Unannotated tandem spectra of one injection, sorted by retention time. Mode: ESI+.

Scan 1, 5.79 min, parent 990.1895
990.1863: 100 / 987.7054: 8 / 337.1038: 5 / 987.2164: 3 / 506.3427: 2 / 655.0648: 2 / 837.6283: 2 / 291.2024: 2 / 892.0184: 2 / 348.1513: 2 / 408.3152: 2 / 498.9706: 2 / 748.7007: 2 / 795.5486: 2 / 909.6211: 2 / 823.8601: 2 / 982.3411: 2 / 621.4120: 2 / 643.3776: 2 / 777.6845: 2 / 780.5884: 2 / 854.0525: 2

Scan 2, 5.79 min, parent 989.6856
989.6838: 100 / 987.2106: 6 / 234.1798: 5 / 293.2209: 4 / 987.7060: 4 / 365.1414: 4 / 157.1327: 3 / 585.8320: 3 / 273.1844: 3 / 337.0987: 3 / 453.0952: 3 / 868.2495: 3 / 442.3053: 3 / 101.0918: 3 / 796.5375: 3 / 912.6376: 3 / 177.1344: 3 / 875.3376: 3 / 987.9412: 3 / 905.6827: 3 / 953.1506: 2 / 255.0506: 2

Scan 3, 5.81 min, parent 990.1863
990.1876: 100 / 987.2248: 6 / 987.7081: 5 / 273.2087: 3 / 905.0414: 3 / 815.8060: 2 / 867.6764: 2 / 736.7032: 2 / 827.7087: 2 / 337.1007: 2 / 988.1891: 2 / 854.5968: 2 / 455.2998: 2 / 619.3327: 2 / 233.1825: 2 / 247.1561: 2 / 286.8198: 2 / 793.5026: 2 / 969.6561: 2 / 197.1115: 2 / 360.7514: 2 / 471.1565: 2

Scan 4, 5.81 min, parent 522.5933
522.5989: 100 / 302.7101: 5 / 171.0319: 5 / 383.3006: 5 / 492.9676: 5 / 519.3318: 5 / 502.1358: 5 / 519.3674: 5 / 331.3056: 5 / 211.9893: 4 / 233.2246: 4 / 125.1208: 4 / 283.1519: 4 / 313.2883: 4 / 451.0576: 4 / 456.0093: 4 / 519.4425: 4 / 165.0145: 4 / 254.1237: 4 / 262.8877: 3 / 429.3533: 3 / 514.3833: 3

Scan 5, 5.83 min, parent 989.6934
989.6821: 100 / 987.2194: 10 / 337.1029: 6 / 795.5565: 5 / 987.7013: 4 / 322.2257: 4 / 338.1113: 4 / 878.2043: 3 / 244.1648: 3 / 921.5871: 3 / 186.1248: 3 / 302.2195: 3 / 737.5247: 3 / 911.6100: 3 / 365.1985: 3 / 219.0622: 2 / 855.4371: 2 / 892.1287: 2 / 942.0153: 2 / 616.3738: 2 / 697.1719: 2 / 870.9744: 2

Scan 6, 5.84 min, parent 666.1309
117.0878: 100 / 337.1031: 80 / 87.0405: 57 / 233.1736: 46 / 663.4595: 42 / 115.0722: 41 / 620.4256: 41 / 289.0939: 37 / 155.0732: 36 / 157.1275: 33 / 525.8037: 33 / 563.3760: 33 / 253.0974: 32 / 316.3228: 32 / 283.2641: 30 / 644.6016: 30 / 663.4299: 30 / 664.3929: 30 / 275.0620: 29 / 637.4025: 29 / 328.1844: 28 / 458.2995: 28

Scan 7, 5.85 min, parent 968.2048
233.1735: 100 / 117.0872: 58 / 175.1292: 54 / 157.1189: 35 / 349.2563: 29 / 108.0817: 28 / 99.0783: 27 / 159.1361: 27 / 465.3449: 25 / 115.0708: 24 / 137.1028: 23 / 291.2135: 22 / 262.1890: 19 / 215.1637: 15 / 291.7196: 14 / 309.2297: 14 / 204.1565: 13 / 523.3926: 13 / 599.4327: 13 / 100.0834: 12 / 378.2802: 12 / 407.2910: 12

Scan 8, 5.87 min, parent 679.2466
365.1360: 100 / 337.1041: 53 / 366.1405: 27 / 338.1072: 11 / 175.1311: 2

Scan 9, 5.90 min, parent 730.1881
337.1031: 100 / 338.1051: 48 / 108.0807: 45 / 175.1331: 31 / 99.0747: 29 / 365.1314: 24 / 273.2028: 22 / 195.8030: 21 / 137.1036: 20 / 233.1736: 20 / 339.1106: 18 / 621.4246: 18 / 157.1156: 18 / 117.0874: 15 / 543.3575: 15 / 204.1545: 15 / 607.8505: 12 / 679.4487: 12 / 302.2019: 11 / 259.8499: 10 / 497.7384: 10 / 505.8547: 10

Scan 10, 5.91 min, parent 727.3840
337.1044: 100 / 338.1046: 24 / 117.0871: 17 / 175.1317: 14 / 108.0816: 14 / 166.1246: 8 / 235.1618: 7 / 233.1779: 7 / 725.4952: 7 / 115.0749: 6 / 414.2707: 5 / 244.1606: 5 / 447.2881: 5 / 638.2563: 5 / 298.8836: 5 / 311.8935: 5 / 724.5732: 5 / 291.2159: 5 / 157.1203: 5 / 215.1602: 5 / 176.7880: 4 / 505.3824: 4

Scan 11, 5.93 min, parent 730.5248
337.1019: 100 / 117.0860: 37 / 215.1468: 30 / 233.1723: 30 / 195.1493: 28 / 166.1262: 27 / 99.0769: 25 / 447.2929: 22 / 365.1350: 21 / 108.0817: 20 / 175.1332: 19 / 115.0722: 19 / 621.4053: 19 / 311.8915: 18 / 253.1870: 18 / 176.7979: 15 / 195.8000: 14 / 224.1686: 14 / 680.4651: 14 / 137.1172: 13 / 488.3311: 12 / 186.1229: 12

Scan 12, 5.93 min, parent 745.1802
745.1788: 100 / 175.1334: 14 / 233.1755: 11 / 743.5179: 11 / 137.1034: 10 / 116.0758: 9 / 733.9390: 8 / 237.1251: 8 / 447.2968: 8 / 215.1625: 7 / 290.0774: 7 / 337.1060: 7 / 518.8441: 7 / 253.1804: 6 / 117.0477: 6 / 244.1702: 6 / 331.2190: 6 / 496.3249: 6 / 150.0453: 6 / 173.1213: 6 / 405.1987: 6 / 541.3992: 6

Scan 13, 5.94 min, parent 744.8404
744.8450: 100 / 337.1071: 33 / 380.2655: 18 / 247.8305: 18 / 667.8093: 16 / 431.2706: 14 / 575.4703: 14 / 331.2127: 13 / 230.9443: 13 / 233.1752: 13 / 741.2390: 13 / 175.1306: 12 / 238.1394: 12 / 255.1642: 12 / 493.2001: 12 / 117.0863: 12 / 216.1141: 12 / 299.0623: 12 / 447.3092: 12 / 470.8433: 12 / 668.0554: 12 / 98.9867: 11

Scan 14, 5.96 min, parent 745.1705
745.1740: 100 / 337.1040: 11 / 117.0880: 11 / 166.1260: 9 / 233.1735: 8 / 741.4421: 7 / 389.3077: 6 / 157.0993: 6 / 101.0895: 5 / 101.1028: 5 / 175.1373: 5 / 706.4798: 5 / 444.8345: 5 / 707.6559: 5 / 99.0755: 5 / 187.1289: 5 / 371.7560: 5 / 447.2904: 5 / 150.0387: 5 / 743.5289: 5 / 113.0501: 4 / 262.1954: 4

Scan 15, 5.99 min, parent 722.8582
175.1305: 100 / 117.0863: 42 / 137.1019: 38 / 233.1738: 32 / 663.4527: 21 / 291.2177: 20 / 108.0832: 19 / 337.1059: 17 / 686.4378: 17 / 667.4590: 16 / 97.0600: 15 / 135.1022: 15 / 667.7914: 15 / 481.2784: 12 / 664.4711: 12 / 176.1364: 10 / 685.4376: 9 / 439.2062: 9 / 667.5182: 9 / 668.1223: 9 / 77.0555: 9 / 426.3090: 9

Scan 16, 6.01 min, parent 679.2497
365.1353: 100 / 337.1031: 34 / 366.1374: 19 / 338.1112: 6 / 117.0892: 4 / 87.0401: 3 / 371.2529: 2

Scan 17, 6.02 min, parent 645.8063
337.1088: 100 / 117.0876: 55 / 108.0811: 37 / 175.1276: 35 / 166.1268: 35 / 157.1207: 26 / 233.1727: 24 / 99.0756: 18 / 137.1044: 18 / 367.2766: 13 / 643.5915: 13 / 541.3943: 13 / 291.2230: 12 / 176.1372: 11 / 115.0698: 8 / 101.0906: 8 / 334.9391: 8 / 483.3540: 8 / 349.2064: 7 / 401.7480: 7 / 175.0283: 7 / 351.2578: 7

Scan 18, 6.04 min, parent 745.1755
745.1714: 100 / 117.0872: 13 / 447.2856: 11 / 563.3762: 10 / 742.5922: 9 / 743.5304: 9 / 743.5871: 8 / 433.2117: 8 / 741.5734: 8 / 175.0902: 8 / 363.9354: 8 / 743.1976: 8 / 99.0770: 7 / 181.1296: 7 / 207.0180: 7 / 545.8710: 7 / 186.1183: 6 / 467.3183: 6 / 204.1538: 6 / 337.1001: 6 / 357.7020: 6 / 721.8201: 6

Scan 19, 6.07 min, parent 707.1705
707.1652: 100 / 365.1376: 65 / 366.1461: 18 / 373.1018: 13 / 357.0667: 9 / 223.0632: 8 / 372.1068: 7 / 356.0687: 7 / 173.0755: 7 / 447.1149: 7 / 337.1104: 6 / 355.0617: 6 / 338.1111: 6 / 298.0866: 5 / 359.0286: 4 / 371.1165: 4 / 431.0782: 4 / 175.1311: 4 / 255.2349: 4 / 448.1258: 4 / 226.0466: 4 / 282.1523: 4

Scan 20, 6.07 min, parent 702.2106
355.0681: 100 / 371.1020: 99 / 365.1399: 77 / 429.0840: 77 / 445.1109: 65 / 297.0911: 56 / 337.1058: 51 / 359.0297: 41 / 299.0656: 37 / 223.0642: 35 / 298.0781: 35 / 372.1170: 32 / 167.0503: 31 / 360.0246: 31 / 373.1043: 29 / 285.0081: 28 / 225.0416: 28 / 374.0791: 26 / 268.0028: 25 / 226.0541: 23 / 281.0497: 22 / 228.9993: 21

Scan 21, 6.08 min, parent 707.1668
707.1695: 100 / 365.1364: 58 / 366.1386: 26 / 373.0985: 12 / 371.0942: 8 / 357.0600: 6 / 372.1036: 5 / 447.1136: 5 / 299.0693: 5 / 431.0958: 4 / 429.0801: 3 / 223.0645: 3 / 521.1345: 3 / 297.0840: 3 / 356.0615: 3 / 285.0048: 3 / 446.1233: 3 / 225.0602: 2 / 337.1079: 2 / 630.6085: 2 / 235.1265: 2 / 344.0446: 2

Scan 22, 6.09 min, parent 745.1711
745.1769: 100 / 438.2967: 9 / 331.2144: 8 / 742.6171: 7 / 743.3576: 7 / 101.0899: 7 / 505.3287: 6 / 741.5998: 6 / 309.8593: 6 / 175.1302: 6 / 389.2543: 6 / 430.0960: 6 / 743.2080: 6 / 117.0865: 5 / 386.7348: 5 / 290.8943: 5 / 743.5189: 5 / 195.1379: 5 / 142.0703: 5 / 190.9044: 5 / 525.3510: 5 / 325.2187: 5

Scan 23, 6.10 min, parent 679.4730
365.1375: 100 / 337.1049: 49 / 366.1407: 39 / 338.1078: 5 / 365.0670: 3 / 438.2869: 3 / 677.1191: 2 / 409.2596: 2 / 663.5542: 2 / 632.4323: 2 / 677.1576: 2

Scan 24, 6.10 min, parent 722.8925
117.0884: 100 / 233.1722: 55 / 175.1324: 43 / 115.0724: 35 / 157.1205: 24 / 204.1476: 22 / 166.1248: 22 / 137.1041: 21 / 108.0829: 21 / 291.2164: 20 / 159.1388: 19 / 176.1334: 19 / 100.0792: 16 / 337.1070: 16 / 541.3937: 16 / 101.0901: 14 / 594.1110: 11 / 173.1094: 10 / 186.1178: 10 / 239.0935: 10 / 367.2738: 10 / 537.3195: 10

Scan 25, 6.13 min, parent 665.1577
233.1732: 100 / 117.0855: 91 / 108.0840: 86 / 175.1302: 66 / 291.2143: 55 / 663.4752: 51 / 551.3234: 49 / 483.3612: 42 / 320.2372: 39 / 115.0703: 36 / 166.1300: 32 / 297.2957: 30 / 137.1020: 29 / 663.5494: 27 / 100.0804: 25 / 541.3838: 25 / 427.3449: 23 / 439.2053: 23 / 286.8612: 23 / 383.1626: 23 / 123.1112: 22 / 284.8199: 22

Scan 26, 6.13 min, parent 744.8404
744.8392: 100 / 157.1026: 22 / 117.0872: 16 / 247.8255: 16 / 108.0791: 14 / 679.4553: 12 / 115.0713: 11 / 204.1551: 10 / 235.1546: 10 / 687.1456: 9 / 291.2331: 9 / 233.1685: 9 / 299.0579: 9 / 742.7021: 9 / 589.5078: 8 / 175.1328: 8 / 81.0271: 8 / 166.1239: 8 / 190.9007: 8 / 267.1697: 8 / 228.8119: 8 / 484.2949: 8

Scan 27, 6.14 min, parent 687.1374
687.1368: 100 / 685.6312: 15 / 685.4440: 12 / 684.6161: 11 / 152.0434: 10 / 668.1418: 10 / 371.2153: 9 / 583.4022: 9 / 666.6492: 9 / 297.7146: 9 / 505.3306: 9 / 137.1034: 8 / 233.1731: 8 / 339.1128: 8 / 629.2534: 8 / 161.0760: 8 / 166.1241: 8 / 641.1588: 8 / 640.9178: 8 / 519.4314: 7 / 117.0787: 7 / 340.1123: 7

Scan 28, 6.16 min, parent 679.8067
365.1367: 100 / 337.1060: 38 / 366.1385: 27 / 338.1091: 15 / 438.2839: 4 / 367.1423: 4 / 379.2404: 3 / 365.0841: 3 / 233.1806: 2 / 438.7777: 2 / 247.8284: 2 / 515.8556: 2 / 677.2593: 2

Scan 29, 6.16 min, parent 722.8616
175.1288: 100 / 117.0872: 89 / 233.1732: 45 / 166.1273: 40 / 99.0768: 33 / 291.2161: 22 / 115.0706: 22 / 137.1022: 19 / 157.1243: 18 / 108.0857: 16 / 195.1474: 16 / 663.4699: 16 / 272.1777: 14 / 483.3581: 14 / 87.0368: 12 / 204.1553: 12 / 381.1924: 11 / 151.1624: 11 / 541.3992: 11 / 215.1722: 10 / 275.2116: 10 / 349.2573: 10

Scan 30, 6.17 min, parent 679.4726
365.1356: 100 / 337.1040: 40 / 366.1405: 15 / 338.1077: 13 / 367.1422: 5 / 175.1317: 5 / 409.2729: 5 / 438.7860: 4 / 467.3135: 4 / 429.7860: 3 / 677.1202: 3 / 305.8659: 3 / 215.1485: 3 / 267.1764: 3 / 325.2110: 3 / 247.8335: 3 / 273.1893: 3 / 339.1089: 2 / 286.8591: 2 / 438.2901: 2 / 583.3848: 2 / 108.0846: 2

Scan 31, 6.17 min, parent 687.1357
687.1359: 100 / 685.4435: 16 / 467.7847: 14 / 233.1733: 14 / 365.1322: 12 / 447.2861: 10 / 115.0701: 9 / 505.4397: 8 / 116.0787: 8 / 506.3563: 8 / 574.8652: 8 / 108.0828: 8 / 157.1029: 7 / 175.1304: 7 / 305.2077: 7 / 389.2584: 7 / 223.0644: 7 / 195.1497: 7 / 265.2681: 7 / 302.1978: 7 / 171.0952: 7 / 266.0377: 7

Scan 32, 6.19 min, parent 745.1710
745.1793: 100 / 661.9526: 9 / 87.0378: 9 / 99.0739: 8 / 244.1674: 8 / 215.1393: 6 / 101.0892: 6 / 75.0378: 6 / 367.2715: 5 / 739.8890: 5 / 265.0243: 5 / 743.5482: 5 / 691.6601: 5 / 583.8837: 5 / 738.5103: 5 / 743.1979: 5 / 115.0814: 4 / 322.1524: 4 / 564.3289: 4 / 687.4663: 4 / 149.0467: 4 / 360.2547: 4

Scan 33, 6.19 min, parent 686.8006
686.8009: 100 / 233.1646: 6 / 204.0835: 6 / 337.0956: 6 / 677.5210: 5 / 663.9125: 5 / 169.1186: 5 / 524.8941: 5 / 554.3626: 5 / 89.0520: 5 / 234.0179: 5 / 322.2032: 5 / 108.0785: 4 / 264.1875: 4 / 101.0893: 4 / 205.0412: 4 / 338.1007: 4 / 453.4360: 4 / 466.7849: 4 / 667.1282: 4 / 81.0240: 4 / 399.2260: 4

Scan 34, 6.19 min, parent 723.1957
175.1314: 100 / 233.1736: 94 / 117.0856: 68 / 137.1032: 46 / 99.0741: 29 / 195.1510: 29 / 115.0701: 28 / 108.0825: 22 / 483.3587: 20 / 663.4614: 19 / 159.1413: 17 / 97.0577: 15 / 101.0938: 15 / 87.0374: 14 / 135.0959: 14 / 609.3954: 13 / 235.1788: 13 / 157.1205: 12 / 622.0190: 12 / 337.1044: 12 / 119.1067: 11 / 217.1060: 11

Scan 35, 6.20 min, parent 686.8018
686.8005: 100 / 337.1032: 28 / 175.1324: 17 / 233.1678: 15 / 99.0748: 11 / 305.8727: 11 / 298.8763: 10 / 201.7978: 9 / 314.3137: 8 / 224.1701: 7 / 233.1418: 7 / 247.1609: 7 / 291.7271: 7 / 264.1269: 6 / 438.2997: 6 / 684.2095: 6 / 115.0694: 6 / 186.1221: 6 / 684.6162: 6 / 203.0852: 6 / 203.1514: 6 / 272.8367: 6

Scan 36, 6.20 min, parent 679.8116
365.1367: 100 / 337.1032: 44 / 366.1390: 34 / 338.1076: 12 / 367.1493: 7 / 467.3014: 4 / 215.1500: 4 / 438.2825: 4 / 342.2198: 3 / 244.1645: 3 / 554.3688: 3 / 175.1322: 3 / 677.1119: 3 / 233.1640: 3 / 339.1096: 3 / 255.1537: 3 / 117.0909: 2 / 322.1977: 2 / 350.2193: 2 / 582.3871: 2 / 496.8355: 2 / 115.0736: 2

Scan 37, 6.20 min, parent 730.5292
175.1325: 100 / 108.0819: 47 / 137.1032: 45 / 186.1205: 37 / 233.1731: 37 / 117.0882: 35 / 621.4188: 26 / 279.8611: 23 / 166.1242: 22 / 679.4520: 22 / 447.2957: 22 / 291.2136: 21 / 197.1109: 19 / 365.1388: 17 / 115.0707: 17 / 215.1526: 17 / 214.1377: 16 / 389.2572: 16 / 505.3349: 16 / 376.2661: 16 / 390.2496: 15 / 564.3701: 15

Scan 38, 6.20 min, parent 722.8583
117.0872: 100 / 175.1306: 89 / 108.0802: 41 / 115.0717: 39 / 233.1762: 39 / 99.0747: 29 / 166.1277: 26 / 137.1007: 23 / 425.3123: 19 / 262.1934: 17 / 87.0373: 17 / 231.1573: 16 / 320.7446: 14 / 195.1483: 14 / 291.2148: 13 / 337.1019: 13 / 100.0811: 13 / 663.4334: 12 / 204.1492: 12 / 565.3472: 10 / 384.1638: 10 / 109.0831: 9

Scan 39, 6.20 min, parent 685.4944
337.1055: 100 / 319.1773: 36 / 339.0996: 36 / 99.0777: 34 / 261.1206: 31 / 525.8822: 30 / 328.1844: 29 / 233.1933: 28 / 365.1375: 27 / 381.0589: 26 / 385.1860: 26 / 605.9170: 26 / 251.0490: 25 / 204.1579: 24 / 212.0974: 24 / 213.7854: 24 / 286.8601: 24 / 259.1280: 23 / 332.2169: 23 / 467.8136: 23 / 117.0851: 23 / 186.1191: 22

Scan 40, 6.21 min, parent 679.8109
365.1359: 100 / 337.1039: 38 / 366.1395: 26 / 338.1077: 12 / 367.1503: 7 / 81.0253: 4 / 409.2648: 4 / 313.1996: 3 / 447.2863: 3 / 273.1860: 3 / 108.0815: 3 / 247.8308: 3 / 554.3715: 3 / 215.1419: 3 / 248.1687: 3 / 496.3270: 3 / 228.8122: 3 / 677.7955: 3 / 676.7696: 3 / 267.1794: 2 / 389.2591: 2 / 186.1217: 2

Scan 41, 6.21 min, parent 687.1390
687.1357: 100 / 117.0876: 14 / 337.1152: 11 / 497.3347: 7 / 409.7761: 6 / 685.4276: 6 / 267.1806: 6 / 634.3109: 5 / 641.4166: 5 / 668.6650: 5 / 458.8110: 5 / 357.1625: 4 / 467.8091: 4 / 588.7378: 4 / 197.0728: 4 / 203.0968: 4 / 438.2844: 4 / 621.9375: 4 / 115.0664: 4 / 262.1273: 4 / 684.6603: 4 / 339.1108: 4

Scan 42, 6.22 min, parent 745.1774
745.1769: 100 / 687.1437: 16 / 175.1290: 14 / 686.7949: 14 / 737.5073: 14 / 233.1748: 13 / 299.0641: 12 / 157.1195: 9 / 232.1124: 9 / 117.0854: 8 / 291.2205: 8 / 271.8287: 7 / 545.8935: 7 / 738.5131: 7 / 217.1748: 7 / 575.4738: 7 / 736.7485: 6 / 713.2800: 6 / 137.1105: 6 / 289.0989: 6 / 247.8295: 6 / 145.0973: 5

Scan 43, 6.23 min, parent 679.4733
365.1355: 100 / 337.1041: 49 / 366.1407: 23 / 338.1089: 11 / 247.8293: 10 / 228.8212: 6 / 186.1240: 6 / 367.1456: 5 / 248.1610: 5 / 496.8312: 5 / 157.1003: 4 / 467.3090: 4 / 447.2934: 4 / 233.1782: 4 / 305.8746: 3 / 438.2901: 3 / 99.0779: 3 / 409.2643: 3 / 286.8601: 3 / 389.2527: 3 / 564.3895: 3 / 583.3846: 3

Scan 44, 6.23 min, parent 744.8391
744.8451: 100 / 337.1078: 13 / 117.0846: 11 / 137.1052: 9 / 687.1341: 8 / 737.4985: 7 / 325.8915: 7 / 213.1201: 7 / 347.7247: 6 / 157.1208: 5 / 496.8304: 5 / 675.5767: 5 / 286.8663: 5 / 736.2917: 5 / 226.7891: 5 / 741.5265: 5 / 195.1472: 5 / 317.8925: 5 / 545.3862: 5 / 705.2021: 5 / 320.2499: 5 / 247.8309: 5

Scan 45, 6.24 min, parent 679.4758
365.1349: 100 / 337.1035: 48 / 366.1406: 22 / 338.1070: 11 / 186.1223: 6 / 496.3365: 6 / 81.0291: 5 / 267.1754: 5 / 175.1314: 5 / 244.1637: 5 / 676.7851: 4 / 215.1425: 4 / 389.2502: 4 / 438.2867: 4 / 247.8271: 4 / 117.0846: 3 / 409.2672: 3 / 409.7681: 3 / 367.1451: 3 / 101.0922: 3 / 115.0733: 3 / 302.2009: 3

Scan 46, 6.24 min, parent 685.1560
337.1031: 100 / 525.3528: 93 / 603.0794: 81 / 175.1327: 64 / 351.2135: 63 / 367.1449: 56 / 157.1220: 55 / 343.2478: 55 / 495.8183: 55 / 137.0964: 52 / 313.1808: 51 / 625.3601: 49 / 186.1210: 48 / 213.7723: 48 / 251.7254: 48 / 345.2374: 48 / 286.8614: 47 / 166.1262: 45 / 233.1150: 45 / 239.0991: 45 / 251.8162: 45 / 267.1747: 45

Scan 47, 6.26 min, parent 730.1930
215.1464: 100 / 175.1302: 68 / 137.1026: 68 / 166.1264: 66 / 117.0879: 62 / 99.0756: 60 / 108.0808: 60 / 273.1907: 60 / 447.2925: 53 / 233.1793: 53 / 195.1480: 37 / 337.1008: 34 / 195.8013: 33 / 157.1172: 32 / 115.0734: 31 / 118.0909: 31 / 244.1648: 26 / 505.3323: 26 / 563.3777: 24 / 264.1788: 23 / 291.2213: 21 / 485.3345: 19

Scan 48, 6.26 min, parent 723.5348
117.0880: 100 / 166.1243: 37 / 175.1324: 33 / 663.4558: 26 / 233.1747: 20 / 607.3962: 20 / 291.2150: 18 / 99.0763: 18 / 108.0835: 16 / 115.0709: 16 / 87.0370: 13 / 234.1777: 13 / 101.0904: 12 / 157.1174: 11 / 377.3158: 11 / 657.4826: 10 / 138.0988: 10 / 349.2552: 10 / 484.3512: 10 / 159.1361: 9 / 495.2677: 9 / 541.4037: 9

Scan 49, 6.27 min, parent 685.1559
337.1030: 100 / 496.3370: 94 / 338.1090: 67 / 166.1261: 58 / 244.1659: 49 / 365.1354: 49 / 368.1436: 41 / 174.0716: 40 / 466.2989: 37 / 683.6342: 36 / 117.0870: 35 / 443.7435: 34 / 465.2836: 34 / 247.8290: 32 / 261.1411: 32 / 146.1042: 31 / 213.1202: 30 / 232.1391: 30 / 366.1549: 30 / 293.2112: 29 / 309.2202: 29 / 325.2184: 29

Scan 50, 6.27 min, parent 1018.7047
1018.7004: 100 / 1016.7217: 16 / 273.1817: 8 / 233.1712: 6 / 324.1453: 5 / 542.1722: 5 / 745.1553: 5 / 1016.7863: 4 / 752.0361: 4 / 1003.6538: 4 / 1016.2534: 4 / 610.7410: 4 / 767.2593: 4 / 760.5253: 4 / 169.0855: 4 / 337.1200: 4 / 621.4431: 4 / 339.1364: 4 / 133.0937: 3 / 365.1286: 3 / 504.2446: 3 / 561.3745: 3

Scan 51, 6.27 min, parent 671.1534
108.0819: 100 / 175.1302: 61 / 166.1254: 49 / 233.1743: 44 / 117.0887: 42 / 621.4222: 35 / 115.0722: 33 / 447.2935: 30 / 563.3777: 26 / 87.0390: 24 / 137.1042: 21 / 195.1489: 20 / 215.1570: 19 / 157.1197: 18 / 244.1703: 15 / 456.3194: 15 / 389.2505: 15 / 185.1158: 15 / 293.1948: 14 / 157.1022: 13 / 485.3387: 12 / 186.1202: 12

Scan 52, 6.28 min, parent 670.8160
137.1043: 100 / 117.0875: 98 / 175.1341: 87 / 195.1464: 83 / 233.1729: 69 / 215.1492: 69 / 166.1261: 68 / 273.1867: 60 / 186.1211: 56 / 389.2517: 51 / 447.2947: 48 / 108.0830: 48 / 99.0785: 35 / 115.0710: 33 / 505.3356: 32 / 157.1009: 31 / 291.2164: 30 / 157.1198: 28 / 101.0928: 27 / 309.2313: 26 / 349.2581: 26 / 563.3760: 26

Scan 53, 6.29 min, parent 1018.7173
912.6898: 100 / 215.1476: 97 / 1010.8367: 97 / 1016.7057: 92 / 81.0661: 87 / 996.0872: 84 / 278.2173: 76 / 687.1281: 76 / 903.8247: 76 / 687.4582: 74 / 1013.6437: 74 / 1015.7694: 74 / 117.0844: 68 / 1015.7236: 68 / 1016.7647: 68 / 261.1012: 66 / 404.7568: 66 / 1016.4980: 66 / 293.2028: 63 / 291.2206: 61 / 337.0985: 61 / 407.3076: 61

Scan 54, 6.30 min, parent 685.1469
175.1307: 100 / 87.0384: 97 / 366.1375: 95 / 338.1083: 91 / 117.0865: 74 / 438.2897: 70 / 681.5672: 66 / 233.1744: 61 / 305.8630: 57 / 325.8848: 55 / 679.4557: 55 / 157.1191: 54 / 228.8192: 54 / 409.7624: 54 / 213.1155: 53 / 306.2076: 51 / 683.5616: 51 / 159.1425: 50 / 175.0804: 50 / 337.1134: 49 / 365.1279: 49 / 683.6341: 49

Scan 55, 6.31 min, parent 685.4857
233.1714: 100 / 357.1961: 85 / 137.1191: 67 / 267.1766: 63 / 365.1283: 60 / 676.7516: 59 / 363.9160: 55 / 682.4844: 55 / 505.3418: 51 / 251.1550: 49 / 389.2472: 49 / 422.2940: 49 / 108.0817: 47 / 117.0895: 47 / 306.2078: 47 / 364.9182: 47 / 243.1604: 45 / 337.1106: 45 / 193.7728: 44 / 352.2241: 44 / 173.1127: 43 / 175.1272: 43

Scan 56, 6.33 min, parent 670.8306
117.0869: 100 / 175.1293: 81 / 137.1047: 60 / 215.1520: 60 / 108.0817: 55 / 195.1476: 54 / 87.0386: 52 / 233.1744: 47 / 166.1270: 45 / 186.1214: 39 / 206.1382: 38 / 389.2516: 37 / 447.2941: 36 / 99.0766: 35 / 273.1910: 34 / 157.1215: 33 / 115.0723: 33 / 81.0260: 31 / 291.2163: 21 / 563.3859: 20 / 204.1509: 20 / 253.8477: 20

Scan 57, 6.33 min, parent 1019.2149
1019.2076: 100 / 1016.7384: 9 / 1017.2165: 9 / 197.1152: 5 / 1017.6862: 5 / 795.5540: 4 / 366.1539: 4 / 737.5290: 4 / 101.0924: 4 / 1016.2844: 4 / 273.1808: 3 / 982.5878: 3 / 233.1660: 3 / 265.1118: 3 / 1016.2330: 3 / 966.4874: 3 / 902.0907: 3 / 427.9052: 3 / 779.0769: 3 / 829.8082: 3 / 857.2154: 2 / 337.0950: 2

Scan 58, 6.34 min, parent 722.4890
663.4519: 100 / 117.0882: 53 / 664.4543: 46 / 175.1297: 28 / 607.3969: 22 / 495.2680: 18 / 685.4337: 18 / 551.3240: 17 / 115.0713: 16 / 233.1722: 14 / 166.1274: 13 / 608.3911: 13 / 87.0386: 12 / 291.2173: 10 / 439.2006: 10 / 195.1440: 10 / 137.1057: 9 / 686.4354: 9 / 99.0749: 8 / 157.1212: 8 / 552.3361: 8 / 609.3972: 8

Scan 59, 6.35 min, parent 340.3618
338.1084: 100 / 340.3625: 66 / 163.0744: 25 / 104.0701: 13 / 240.1583: 11 / 337.0688: 10 / 245.2244: 10 / 297.0603: 10 / 205.1973: 9 / 105.0309: 7 / 270.2803: 6 / 295.0710: 6 / 305.1104: 6 / 325.1830: 6 / 156.1387: 6 / 338.1701: 6 / 287.0297: 6 / 261.0338: 5 / 267.0190: 5

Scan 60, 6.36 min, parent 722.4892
663.4540: 100 / 607.3889: 41 / 664.4544: 39 / 551.3312: 28 / 117.0866: 22 / 175.1303: 22 / 608.3953: 21 / 495.2695: 20 / 685.4344: 18 / 665.4554: 12 / 108.0829: 9 / 157.1204: 9 / 233.1753: 9 / 552.3257: 9 / 137.1071: 8 / 115.0722: 8 / 166.1276: 7 / 439.2002: 7 / 99.0765: 6 / 686.4358: 5 / 101.0917: 5 / 425.3036: 5

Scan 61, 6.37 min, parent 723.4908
663.4521: 100 / 607.3912: 42 / 664.4566: 40 / 685.4357: 28 / 551.3291: 27 / 495.2697: 17 / 665.4603: 14 / 608.3948: 14 / 686.4381: 12 / 439.2087: 9 / 552.3417: 8 / 117.0881: 6 / 175.1320: 5 / 233.1809: 4 / 108.0813: 4 / 609.3940: 4 / 383.1476: 4 / 115.0720: 4 / 137.1068: 4 / 496.2708: 4 / 327.0775: 3 / 553.3354: 3

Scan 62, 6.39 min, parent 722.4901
663.4531: 100 / 664.4574: 43 / 607.3915: 35 / 551.3289: 26 / 685.4370: 24 / 608.3953: 20 / 495.2657: 17 / 552.3312: 11 / 665.4566: 9 / 496.2725: 7 / 686.4396: 6 / 175.1311: 5 / 117.0856: 5 / 166.1250: 3 / 439.2046: 3 / 137.1043: 3 / 233.1736: 3 / 609.3802: 3 / 157.1172: 2

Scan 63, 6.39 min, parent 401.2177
352.6798: 100 / 399.3100: 84 / 353.6781: 61 / 353.1786: 41 / 378.0044: 31 / 354.1814: 27 / 367.9958: 25 / 115.9584: 24 / 357.9934: 16 / 389.7114: 16 / 163.0740: 14 / 347.9919: 13 / 136.9700: 12 / 383.2462: 11 / 369.0153: 11 / 116.9597: 10 / 133.9747: 10 / 293.8936: 10 / 345.1827: 10 / 237.8827: 10 / 199.0771: 9 / 358.9278: 9

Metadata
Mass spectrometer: maXis
Run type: blank
Data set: DrugMetabolism
